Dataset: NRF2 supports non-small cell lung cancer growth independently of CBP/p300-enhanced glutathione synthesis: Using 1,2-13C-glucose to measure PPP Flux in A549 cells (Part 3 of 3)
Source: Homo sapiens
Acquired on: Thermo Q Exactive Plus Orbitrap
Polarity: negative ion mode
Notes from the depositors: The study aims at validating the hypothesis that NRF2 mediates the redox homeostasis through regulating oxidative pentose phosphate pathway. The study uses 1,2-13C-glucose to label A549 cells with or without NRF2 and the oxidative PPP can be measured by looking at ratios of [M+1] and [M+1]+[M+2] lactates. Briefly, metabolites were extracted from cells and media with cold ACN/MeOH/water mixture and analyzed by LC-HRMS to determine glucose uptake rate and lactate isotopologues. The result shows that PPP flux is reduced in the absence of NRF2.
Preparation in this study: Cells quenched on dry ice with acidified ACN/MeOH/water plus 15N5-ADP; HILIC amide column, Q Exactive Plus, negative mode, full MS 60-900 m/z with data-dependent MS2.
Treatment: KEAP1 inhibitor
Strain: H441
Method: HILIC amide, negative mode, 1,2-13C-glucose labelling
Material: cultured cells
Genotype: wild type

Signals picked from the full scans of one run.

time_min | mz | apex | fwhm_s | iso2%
1.25 | 116.933 | 3.6e6 | 2 | -
1.25 | 123.901 | 3.3e6 | 10 | -
1.25 | 307.112 | 1.6e6 | 2 | -
1.25 | 125.899 | 1.3e6 | 6 | -
1.25 | 136.891 | 1.2e6 | 1 | -
1.25 | 127.896 | 5.0e5 | 6 | -
1.25 | 95.024 | 3.6e5 | 5 | -
1.26 | 134.894 | 3.7e6 | 1 | -
1.26 | 134.046 | 1.8e6 | 36 | -
1.26 | 554.347 | 7.2e5 | 2 | 17
1.26 | 436.283 | 5.5e5 | 2 | 13
1.26 | 135.894 | 4.3e5 | 1 | -
1.26 | 89.940 | 3.8e5 | 6 | -
1.26 | 161.913 | 3.6e5 | 1 | -
1.26 | 145.050 | 2.9e5 | 9 | -
1.26 | 425.124 | 7.2e5 | 4 | -
1.26 | 398.124 | 4.3e5 | 6 | -
1.26 | 330.032 | 3.9e5 | 3 | -
1.27 | 146.965 | 2.5e6 | 6 | -
1.27 | 249.025 | 3.0e5 | 9 | -
1.27 | 480.310 | 5.9e5 | 2 | 16
1.28 | 187.060 | 2.1e6 | 9 | -
1.28 | 119.034 | 4.3e5 | 5 | -
1.28 | 125.060 | 5.8e5 | 4 | -
1.29 | 434.251 | 4.7e5 | 5 | -
1.29 | 347.044 | 4.3e5 | 2 | -
1.29 | 172.957 | 8.9e5 | 6 | -
1.29 | 194.905 | 8.1e5 | 5 | -
1.29 | 222.077 | 4.0e5 | 6 | -
1.30 | 61.017 | 5.1e6 | 7 | -
1.30 | 155.001 | 1.9e6 | 1 | -
1.30 | 121.028 | 1.4e6 | 2 | -
1.30 | 371.255 | 5.8e5 | 4 | -
1.30 | 94.994 | 3.5e5 | 3 | -
1.31 | 116.933 | 4.1e6 | 2 | -
1.31 | 131.034 | 3.1e5 | 4 | -
1.31 | 122.975 | 1.3e6 | 10 | -
1.31 | 179.055 | 5.1e5 | 101 | -
1.31 | 87.008 | 3.5e5 | 3 | -
1.31 | 181.014 | 3.3e5 | 4 | -
